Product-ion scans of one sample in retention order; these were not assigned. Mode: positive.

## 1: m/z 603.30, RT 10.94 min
585.297 363
533.285 226
511.225 324
506.156 204
505.223 999
409.208 353
368.384 501
367.429 530
366.387 948
364.873 346
352.376 159
351.263 817
350.308 145
349.428 222
348.692 404
347.820 612
331.186 137
293.118 641

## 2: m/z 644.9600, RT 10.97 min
642.545 400
627.525 841
626.510 999
608.929 339
608.198 357
607.170 203
600.551 210
599.457 482
598.750 460
586.750 196
579.090 227
576.991 350
560.309 257
539.154 207
528.621 236
449.321 277
429.417 216
277.247 387

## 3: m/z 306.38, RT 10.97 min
288.233 999
104.852 198

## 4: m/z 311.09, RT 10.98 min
308.961 51
302.275 117
296.747 61
293.217 999
280.963 42
278.911 111
275.067 331
273.333 42
253.253 57
251.000 72
247.292 66
245.047 60
234.807 59
233.152 58
221.010 229
209.074 194

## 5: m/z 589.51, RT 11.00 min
571.393 73
570.438 106
519.434 132
518.414 237
517.124 97
497.372 108
496.321 137
491.337 210
490.401 305
489.358 116
427.184 53
335.280 51
329.071 55
279.204 203
278.158 543
277.159 999
275.986 288
275.059 474

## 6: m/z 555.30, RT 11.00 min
536.800 58
511.231 999
493.441 499
483.235 106
479.469 139

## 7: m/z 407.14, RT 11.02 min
389.246 999
388.400 79
379.278 51
371.295 82
363.300 73
361.251 43
358.247 42
349.344 54
347.247 74
341.281 49
337.381 50
335.186 143
333.138 45
307.255 58
289.134 74
279.157 59
261.215 101
247.165 49

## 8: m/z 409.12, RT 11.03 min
399.474 148
391.371 999
390.375 424
380.091 103
379.073 77
377.086 110
373.210 179
365.161 79
363.396 106
349.262 131
329.147 76
320.923 89
315.822 103
305.302 106
295.238 168
269.178 66
239.118 62
235.100 83

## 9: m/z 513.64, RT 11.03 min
496.518 329
495.325 999
477.332 85
476.685 52
467.191 70
454.662 45
453.282 167
443.373 131
430.872 53
423.179 93
415.202 77
397.320 49
369.096 56
352.406 113
351.168 439
333.126 510
315.383 52
203.059 108

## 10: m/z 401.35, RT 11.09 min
383.207 265
369.336 628
365.343 999
347.012 95
343.248 51
313.170 76
194.897 43

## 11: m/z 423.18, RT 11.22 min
413.705 222
405.431 566
404.817 402
404.107 345
402.902 69
392.297 61
391.243 91
387.298 999
385.327 148
381.177 68
369.265 71
367.294 63
365.140 226
363.011 145
354.968 81
313.296 62
262.273 90
232.210 62

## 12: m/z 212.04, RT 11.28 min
195.115 999
194.044 582
177.087 838
175.947 40
159.122 378
149.093 273
135.088 72

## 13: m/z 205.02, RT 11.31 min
201.146 236
195.037 501
192.947 366
190.046 135
187.829 175
187.115 905
182.062 135
163.908 268
163.135 999
162.031 269
159.075 177
149.023 691
147.036 483
144.984 201
135.174 172
119.069 246
95.102 240
82.875 135

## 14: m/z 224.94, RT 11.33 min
215.843 157
213.102 323
212.147 400
210.230 209
207.124 999
197.157 449
196.247 522
181.234 221
169.155 172
166.956 237
166.176 401
165.192 146
160.955 92
147.161 329
138.015 98
136.989 122
123.087 126
108.975 101

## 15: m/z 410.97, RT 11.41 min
402.669 109
401.380 132
394.899 101
393.201 999
392.392 382
390.965 163
383.124 198
381.335 110
379.332 127
375.291 589
374.414 97
365.157 201
352.190 196
343.122 223
334.153 108
323.354 161
278.187 104
135.078 99

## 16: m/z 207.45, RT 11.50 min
199.124 78
194.986 202
193.221 91
189.149 999
181.095 117
180.159 265
179.172 123
171.189 104
165.036 359
163.141 135
151.937 111
151.019 479
146.904 94
144.965 152
136.850 134
123.029 162
110.948 111
105.056 125

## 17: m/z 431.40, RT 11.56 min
421.674 75
414.213 88
413.201 532
401.999 85
398.655 48
395.453 128
393.151 61
385.119 201
373.170 868
371.269 999
352.849 61
349.153 99
319.369 108
318.243 707
246.223 125
218.103 75
166.929 46
146.146 74

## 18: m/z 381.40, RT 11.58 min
363.351 999
362.741 371
349.403 85
345.160 250
335.144 122
323.301 361
295.260 335
293.119 113
291.949 87
284.768 73
281.123 116
279.319 80
265.100 481
251.244 79
225.117 249
223.031 121
209.085 83
195.092 80

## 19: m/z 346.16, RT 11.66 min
337.115 999
329.332 257
328.221 510
325.044 437
322.274 291
318.261 310
316.059 203
311.112 136
310.090 321
307.262 118
293.043 487
290.294 223
288.238 167
285.775 126
274.893 134
245.978 220
241.830 139
172.906 684

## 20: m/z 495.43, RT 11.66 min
478.424 74
477.250 578
459.172 40
449.214 134
352.316 100
351.292 999
333.196 287

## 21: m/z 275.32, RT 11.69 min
257.183 999
247.127 120
239.255 430
229.153 191
215.157 90
197.071 126
187.081 89
183.169 111
173.055 252
171.158 142
161.129 187
158.981 349
146.935 394
145.062 276
133.007 288
130.936 107
118.939 149
104.934 159

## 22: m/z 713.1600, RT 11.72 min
385.110 999
384.342 222
383.114 145
349.202 65
325.103 52
286.901 124
269.207 94
266.969 53

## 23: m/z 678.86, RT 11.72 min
661.348 160
660.705 73
643.233 60
563.076 76
368.710 104
367.208 54
351.256 999
350.430 167
332.323 73
270.328 50

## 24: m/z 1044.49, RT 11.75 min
1026.636 499
1025.689 353
1015.732 331
970.620 281
964.496 294
878.011 197
851.359 341
752.892 265
718.451 587
717.405 999
716.416 659
715.516 634
705.376 289
697.529 244
683.238 215
642.747 195
641.370 249
336.858 191

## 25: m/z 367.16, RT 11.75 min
365.084 135
364.009 92
360.780 57
349.270 590
348.332 983
347.271 125
331.138 215
313.668 57
312.868 63
297.013 246
296.292 74
286.352 999
285.247 227
284.276 49
257.808 55
254.748 200
254.075 77
245.727 83

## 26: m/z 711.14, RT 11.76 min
692.076 51
593.924 56
385.080 52
383.122 999
382.151 481
381.069 58
365.174 50
284.700 65
283.775 76
267.133 297
266.267 49

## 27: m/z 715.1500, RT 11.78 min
387.068 999
386.124 770
385.158 734
351.259 78
350.145 62
349.198 55
327.124 46
288.909 133
288.001 85
287.030 104
271.154 91
269.990 47
268.941 78

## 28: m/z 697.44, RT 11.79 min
678.219 67
384.191 43
369.248 159
368.269 979
367.167 999
348.848 41

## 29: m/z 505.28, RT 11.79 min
488.190 54
487.275 999
469.363 482
451.298 191
447.195 71
433.402 128
425.361 51
393.387 41
391.255 49
389.268 66
377.353 52
375.793 43
351.221 44
317.253 41

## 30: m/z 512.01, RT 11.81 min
510.184 47
494.316 287
493.276 999
475.461 59
451.241 125
370.378 82
367.139 83
351.263 64
333.175 149
313.158 192
201.134 48

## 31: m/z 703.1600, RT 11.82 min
667.271 71
621.380 42
585.362 146
374.306 999
373.276 996

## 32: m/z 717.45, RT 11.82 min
699.262 65
390.216 95
389.129 999
388.126 362
387.063 306
289.754 51
289.059 96
273.135 57

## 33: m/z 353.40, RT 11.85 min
335.102 999
333.413 62
317.195 62
283.223 182
282.322 154
276.316 174
255.198 103
254.075 93
240.988 41
239.849 62
237.102 204
236.172 75
181.147 327
179.999 243
177.160 65
163.114 107

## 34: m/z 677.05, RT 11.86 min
659.472 183
658.554 199
645.250 50
641.462 52
633.452 53
632.524 43
601.216 62
548.374 380
547.221 999
523.387 49
434.293 61
368.233 81
367.072 294
351.232 231
349.283 207
348.373 93
332.165 77
330.653 65

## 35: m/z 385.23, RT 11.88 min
367.348 149
366.740 62
349.087 696
327.102 110
325.010 334
309.028 48
286.867 999
270.112 68
269.048 701
241.033 111
213.060 78
198.898 61
194.940 43

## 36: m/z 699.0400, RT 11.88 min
681.315 107
680.496 147
484.572 42
483.374 110
386.800 49
373.321 297
371.300 999
370.309 228
369.292 187
368.093 106
367.344 50

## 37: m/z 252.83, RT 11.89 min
250.864 575
238.144 309
236.009 188
235.060 919
234.240 958
231.219 329
230.183 284
224.937 559
211.173 267
209.054 306
197.103 999
183.187 614
181.004 164
178.840 343
163.859 410
157.112 328
137.067 218
119.121 202

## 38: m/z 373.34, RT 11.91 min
356.041 43
355.204 450
337.227 142
315.175 212
303.191 217
297.219 193
285.216 109
275.135 246
258.196 66
257.164 999
229.102 418
217.064 195

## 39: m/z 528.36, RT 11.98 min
511.287 999
369.232 162
352.271 106

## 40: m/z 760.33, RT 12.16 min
743.529 42
742.517 999
741.084 73
739.440 52
724.188 75
723.330 111
713.504 45
631.475 733
614.332 975
613.689 476
452.468 50
429.243 42
395.281 53
378.085 74

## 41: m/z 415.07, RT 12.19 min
397.296 999
387.181 214
386.000 323
378.981 578
370.739 125
369.251 274
357.430 236
356.792 156
355.358 737
353.105 246
342.121 186
341.312 131
329.147 211
302.306 265
289.965 141
271.031 130
219.245 186
158.865 204

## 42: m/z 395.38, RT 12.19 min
386.131 223
378.234 294
377.257 999
363.166 360
359.350 220
349.220 454
335.312 551
317.160 573
299.321 486
296.836 213
293.094 233
281.298 279
275.250 176
268.243 222
254.274 321
247.091 268
227.161 158
213.226 171

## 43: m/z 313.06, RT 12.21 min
302.701 47
295.307 371
284.913 59
284.180 60
277.208 124
271.223 120
267.218 124
254.300 77
253.234 47
251.139 62
238.074 190
211.212 105
204.853 999
182.880 45
148.968 473
143.186 47
136.894 55
90.974 147

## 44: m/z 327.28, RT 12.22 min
309.126 999
291.181 871
273.157 335
255.160 41
253.262 42
250.844 79
237.113 47
187.081 54
147.138 52
145.044 44

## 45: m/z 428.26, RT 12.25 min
415.668 64
414.310 70
412.294 49
411.300 101
409.974 597
408.736 313
407.351 199
392.235 999
391.369 224
390.256 87
370.277 209
349.272 111
348.410 94
347.032 88
321.177 59
283.199 58
273.998 123
229.832 71

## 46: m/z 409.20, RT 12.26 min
395.195 84
391.262 999
380.346 108
377.216 120
373.229 612
371.293 313
365.304 163
351.097 71
349.162 106
333.307 564
329.150 302
321.149 71
312.961 78
309.230 97
278.999 82
264.922 73
249.012 85
235.254 296

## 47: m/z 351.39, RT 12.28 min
342.229 248
334.091 47
333.179 999
319.300 43
315.218 53
294.920 73
291.070 90
282.855 178
282.017 105
281.182 479
278.773 51
277.104 51
265.211 45
258.070 50
235.207 188
225.072 139
223.231 57
221.121 105

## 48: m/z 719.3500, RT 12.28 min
701.265 133
700.240 80
620.468 109
619.610 78
603.276 41
601.310 43
406.103 60
389.177 999
388.168 596
387.086 551
371.166 113
370.091 44
369.176 70
353.093 43
268.972 51

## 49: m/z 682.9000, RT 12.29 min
665.329 308
664.296 141
647.228 210
646.233 40
565.164 212
564.492 49
371.764 49
370.293 999
368.888 330
367.841 87
365.030 59
353.171 560
352.200 234
351.303 147
270.850 43
252.795 41

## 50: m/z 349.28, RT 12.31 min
340.101 430
331.203 702
329.918 52
313.144 43
310.264 45
309.205 41
291.039 142
290.016 166
289.150 93
279.161 191
268.750 61
251.247 999
235.229 72
221.080 82
195.070 45

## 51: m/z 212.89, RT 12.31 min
202.094 88
198.228 75
195.125 999
185.012 283
184.234 67
171.102 378
169.942 185
168.860 233
166.073 53
159.074 132
156.956 528
155.021 128
144.967 128
131.168 85
113.053 69
110.980 66
95.118 264
88.002 66

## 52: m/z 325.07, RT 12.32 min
307.320 999
306.713 218
289.251 490
279.229 42
271.153 214
265.210 60
261.184 91
183.120 103
151.137 84
132.995 46

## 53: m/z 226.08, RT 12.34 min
209.017 96
208.052 999
202.807 141
184.027 347
182.082 109
181.095 100
180.222 77
177.218 107
176.109 109
169.859 139
168.889 67
167.036 64
156.152 77
147.028 52
143.970 70
132.845 67
107.924 111
85.898 108

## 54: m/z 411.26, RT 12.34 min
405.850 65
402.103 107
392.927 574
391.789 163
389.908 50
381.417 68
379.245 47
375.332 999
373.256 306
367.412 88
365.332 102
364.229 108
334.663 75
331.242 66
297.142 44
284.143 120
281.128 55
264.279 63

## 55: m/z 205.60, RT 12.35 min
203.238 181
192.916 345
190.179 129
189.089 164
187.975 172
186.967 999
182.084 135
178.064 135
177.050 358
169.037 160
163.137 362
147.113 142
145.011 136
143.183 113
134.049 101
130.968 120
120.998 59
106.989 190

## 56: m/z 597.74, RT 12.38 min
580.658 265
579.922 431
579.200 999
574.386 136
561.017 689
559.040 212
552.208 343
550.999 210
540.337 465
538.761 149
536.582 115
533.215 941
524.588 155
513.457 114
481.065 174
386.365 123
371.271 130
369.235 859

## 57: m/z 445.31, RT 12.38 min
436.039 174
428.298 343
427.160 999
426.049 133
409.319 362
406.972 402
399.141 168
387.158 496
382.249 253
365.298 347
363.373 167
332.398 730
292.151 124
291.184 216
273.265 149
246.300 142
232.152 146
145.958 180

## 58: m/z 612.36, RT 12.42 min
603.277 418
595.385 890
594.358 999
583.237 205
581.220 378
567.226 235
547.337 630
523.498 185
511.384 545
494.674 220
484.336 504
448.951 231
379.952 182
374.351 215
357.036 409
355.148 348
301.333 394
244.078 315

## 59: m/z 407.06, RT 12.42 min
398.479 228
397.682 58
389.382 290
388.406 162
386.013 88
375.122 40
371.181 999
353.409 128
349.346 122
291.052 235

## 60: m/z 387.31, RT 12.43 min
369.211 143
351.277 130
349.260 999
331.257 96
313.171 92

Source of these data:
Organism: Okeania lorea
MS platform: LTQ Advantage Max spectrometer
Study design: Cyanobacterial samples identified as Okeania lorea were analysed by LC-MS/MS for GNPS molecular networking.
Sample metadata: method: LTQ Advantage Max
Dataset: Cyanobacteria, Okeania lorea
Accession: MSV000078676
